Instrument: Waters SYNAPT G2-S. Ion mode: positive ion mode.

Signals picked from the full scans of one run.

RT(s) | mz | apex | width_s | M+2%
974 | 169.134 | 6.9e2 | 43 | -
974 | 800.247 | 6.7e2 | 22 | -
977 | 613.181 | 2.0e3 | 135 | -
977 | 539.163 | 4.8e2 | 13 | -
978 | 801.245 | 6.4e2 | 14 | -
978 | 346.348 | 4.8e2 | 5 | -
979 | 836.236 | 1.3e3 | 52 | -
979 | 326.377 | 9.7e2 | 82 | -
981 | 530.527 | 5.9e2 | 25 | -
981 | 528.512 | 5.0e2 | 27 | -
984 | 837.235 | 7.3e2 | 14 | -
992 | 230.248 | 8.7e2 | 50 | -
994 | 522.596 | 4.8e2 | 18 | -
995 | 782.149 | 6.0e2 | 24 | -
995 | 401.215 | 5.5e2 | 53 | -
997 | 418.242 | 5.4e2 | 5 | -
1000 | 800.254 | 6.1e2 | 14 | -
1003 | 689.206 | 5.1e2 | 7 | -
1005 | 285.334 | 1.2e3 | 158 | -
1010 | 226.180 | 6.9e2 | 59 | -
1010 | 460.477 | 6.4e2 | 21 | -
1011 | 800.244 | 9.3e2 | 7 | -
1012 | 230.248 | 9.2e2 | 67 | -
1013 | 614.179 | 9.3e2 | 20 | -
1020 | 707.129 | 1.4e3 | 40 | -
1020 | 780.149 | 1.4e3 | 25 | -
1021 | 763.221 | 5.9e2 | 10 | -
1022 | 539.163 | 5.0e2 | 37 | -
1024 | 689.201 | 6.1e2 | 22 | -
1025 | 282.051 | 4.8e2 | 41 | -
1026 | 388.393 | 1.8e3 | 80 | -
1027 | 570.596 | 6.3e2 | 16 | -
1027 | 516.535 | 5.3e2 | 4 | -
1027 | 429.089 | 5.2e2 | 40 | -
1028 | 519.137 | 5.1e2 | 21 | -
1032 | 182.190 | 7.4e2 | 86 | -
1035 | 130.159 | 8.7e2 | 105 | -
1035 | 281.089 | 6.0e2 | 23 | -
1036 | 800.250 | 1.2e3 | 6 | -
1038 | 124.087 | 7.0e2 | 121 | -
1040 | 522.595 | 5.0e2 | 14 | -
1044 | 688.201 | 1.1e3 | 22 | -
1045 | 415.036 | 6.3e2 | 20 | -
1047 | 613.182 | 1.8e3 | 53 | -
1047 | 269.303 | 8.1e2 | 128 | -
1047 | 460.476 | 5.0e2 | 7 | -
1048 | 111.092 | 6.1e2 | 15 | -
1050 | 389.396 | 5.5e2 | 33 | -
1054 | 570.603 | 4.7e2 | 17 | -
1058 | 516.539 | 7.7e2 | 20 | -
1060 | 530.531 | 5.6e2 | 11 | -
1061 | 139.915 | 7.4e2 | 42 | -
1063 | 460.479 | 5.9e2 | 57 | -
1067 | 800.248 | 2.0e3 | 62 | -
1070 | 802.246 | 8.7e2 | 40 | -
1071 | 631.112 | 1.5e3 | 96 | -
1071 | 160.901 | 1.1e3 | 65 | -
1074 | 632.113 | 9.4e2 | 72 | -
1076 | 633.112 | 8.3e2 | 67 | -
1076 | 178.874 | 7.8e2 | 55 | -
1092 | 285.334 | 1.1e3 | 97 | -
1093 | 781.152 | 1.6e3 | 9 | -
1093 | 142.035 | 1.1e3 | 34 | -
1097 | 783.146 | 5.1e2 | 43 | -
1098 | 522.597 | 5.0e2 | 42 | -
1099 | 708.129 | 1.0e3 | 35 | -
1102 | 836.230 | 5.3e2 | 19 | -
1104 | 706.132 | 1.9e3 | 131 | -
1104 | 530.528 | 5.5e2 | 44 | -
1106 | 709.123 | 4.8e2 | 4 | -
1108 | 783.149 | 5.5e2 | 22 | -
1111 | 144.032 | 5.6e2 | 24 | -
1112 | 112.896 | 1.5e3 | 107 | -
1112 | 474.467 | 4.8e2 | 26 | -
1115 | 782.149 | 1.1e3 | 51 | -
1115 | 688.207 | 5.5e2 | 5 | -
1115 | 136.940 | 4.9e2 | 11 | -
1120 | 389.400 | 5.2e2 | 9 | -
1121 | 781.149 | 1.8e3 | 84 | -
1121 | 139.915 | 7.3e2 | 8 | -
1123 | 707.130 | 1.7e3 | 126 | -
1124 | 402.409 | 6.5e2 | 17 | -
1126 | 631.115 | 1.0e3 | 12 | -
1126 | 488.509 | 5.4e2 | 17 | -
1128 | 278.953 | 5.5e2 | 39 | -
1134 | 294.929 | 5.6e2 | 28 | -
1135 | 516.541 | 7.3e2 | 63 | -
1136 | 528.513 | 7.1e2 | 15 | -
1141 | 835.228 | 6.5e2 | 8 | -
1142 | 688.205 | 8.0e2 | 12 | -
1145 | 143.030 | 1.5e3 | 73 | -
1148 | 242.985 | 6.7e2 | 68 | -
1148 | 614.177 | 5.4e2 | 6 | -
1149 | 125.026 | 8.0e2 | 27 | -
1150 | 761.219 | 2.0e3 | 88 | -
1163 | 144.032 | 5.5e2 | 27 | -
1166 | 142.035 | 2.0e3 | 111 | -
1166 | 114.893 | 5.7e2 | 18 | -
1166 | 225.010 | 5.1e2 | 25 | -
1167 | 782.146 | 7.0e2 | 34 | -
1169 | 402.410 | 6.6e2 | 15 | -
1170 | 241.989 | 7.6e2 | 63 | -
1170 | 130.159 | 5.0e2 | 29 | -
1172 | 126.022 | 6.9e2 | 50 | -
1174 | 335.341 | 5.0e2 | 6 | -
1176 | 124.087 | 4.9e2 | 60 | -
1177 | 835.239 | 1.6e3 | 18 | -
1177 | 226.180 | 4.9e2 | 52 | -
1180 | 230.248 | 6.9e2 | 34 | -
1181 | 322.990 | 6.9e2 | 11 | -
1181 | 708.133 | 5.8e2 | 10 | -
1183 | 785.232 | 6.2e2 | 15 | -
1183 | 363.372 | 5.2e2 | 22 | -
1185 | 688.198 | 1.1e3 | 58 | -
1187 | 528.513 | 5.9e2 | 37 | -
1187 | 104.992 | 5.2e2 | 55 | -
1187 | 460.473 | 4.8e2 | 6 | -
1188 | 420.968 | 4.9e2 | 34 | -
1189 | 360.959 | 6.4e2 | 39 | -
1189 | 194.154 | 5.1e2 | 16 | -
1189 | 232.920 | 4.9e2 | 23 | -
1190 | 613.181 | 1.2e3 | 36 | -
1191 | 158.012 | 2.0e3 | 80 | -
1191 | 460.478 | 5.9e2 | 25 | -
1191 | 143.037 | 5.1e2 | 14 | -
1192 | 114.893 | 5.0e2 | 60 | -
1193 | 214.954 | 6.6e2 | 22 | -
1195 | 159.008 | 2.0e3 | 162 | -
1195 | 785.235 | 5.1e2 | 8 | -
1196 | 780.142 | 8.6e2 | 11 | -
1196 | 782.150 | 6.8e2 | 23 | -
1199 | 414.952 | 5.6e2 | 33 | -
1201 | 802.236 | 5.1e2 | 6 | -
1204 | 516.543 | 6.9e2 | 12 | -
1204 | 262.981 | 6.0e2 | 32 | -
1204 | 341.020 | 5.6e2 | 8 | -
1206 | 133.063 | 4.8e2 | 22 | -
1207 | 338.967 | 1.5e3 | 79 | -
1211 | 257.964 | 5.3e2 | 6 | -
1213 | 460.481 | 5.6e2 | 16 | -
1214 | 436.942 | 6.8e2 | 34 | -
1223 | 836.240 | 6.4e2 | 13 | -
1228 | 800.254 | 1.1e3 | 12 | -
1231 | 402.409 | 8.0e2 | 8 | -
1232 | 707.129 | 1.2e3 | 73 | -
1235 | 102.968 | 7.1e2 | 77 | -
1241 | 762.218 | 1.2e3 | 60 | -
1241 | 241.986 | 4.9e2 | 8 | -
1243 | 171.150 | 4.8e2 | 10 | -
1244 | 783.146 | 6.4e2 | 8 | -
1245 | 787.229 | 4.8e2 | 13 | -
1249 | 785.237 | 5.5e2 | 12 | -
1256 | 786.231 | 5.6e2 | 44 | -
1259 | 516.539 | 6.2e2 | 29 | -
1259 | 687.209 | 6.2e2 | 8 | -
1260 | 194.153 | 5.5e2 | 30 | -
1276 | 429.087 | 4.7e2 | 5 | -
1279 | 530.526 | 6.3e2 | 13 | -
1279 | 614.178 | 5.4e2 | 41 | -
1282 | 326.378 | 1.1e3 | 59 | -
1282 | 708.129 | 6.3e2 | 47 | -
1283 | 782.148 | 7.1e2 | 19 | -
1285 | 781.138 | 5.0e2 | 8 | -
1287 | 528.513 | 6.3e2 | 28 | -
1289 | 762.210 | 8.6e2 | 19 | -
1294 | 143.031 | 4.7e2 | 9 | -
1302 | 706.139 | 6.9e2 | 9 | -
1308 | 785.230 | 6.1e2 | 19 | -
1308 | 801.235 | 4.9e2 | 10 | -
1310 | 516.542 | 6.1e2 | 13 | -
1314 | 114.893 | 5.5e2 | 15 | -
1315 | 538.167 | 5.0e2 | 18 | -
1317 | 142.035 | 8.3e2 | 3 | -
1319 | 538.159 | 6.0e2 | 17 | -
1332 | 835.230 | 1.3e3 | 11 | -
1334 | 522.594 | 5.5e2 | 6 | -
1336 | 786.232 | 5.4e2 | 24 | -
1341 | 801.235 | 5.5e2 | 9 | -
1345 | 785.232 | 5.2e2 | 16 | -
1345 | 401.216 | 5.1e2 | 55 | -
1346 | 366.408 | 5.0e2 | 11 | -
1356 | 530.524 | 4.9e2 | 14 | -
1357 | 613.190 | 5.4e2 | 9 | -
1357 | 781.160 | 5.1e2 | 14 | -
1358 | 785.234 | 4.8e2 | 13 | -
1359 | 528.514 | 6.9e2 | 15 | -
1365 | 835.244 | 1.4e3 | 8 | -
1366 | 538.162 | 6.5e2 | 64 | -
1368 | 530.527 | 5.8e2 | 79 | -
1368 | 133.063 | 5.1e2 | 19 | -
1370 | 780.150 | 1.4e3 | 96 | -
1371 | 707.132 | 9.0e2 | 22 | -
1371 | 258.279 | 5.1e2 | 28 | -
1374 | 139.914 | 6.8e2 | 26 | -
1375 | 781.148 | 1.4e3 | 146 | -
1375 | 570.596 | 5.9e2 | 72 | -
1375 | 708.128 | 5.3e2 | 9 | -
1377 | 835.239 | 1.7e3 | 83 | -
1377 | 240.985 | 4.8e2 | 8 | -
1379 | 802.246 | 8.1e2 | 28 | -
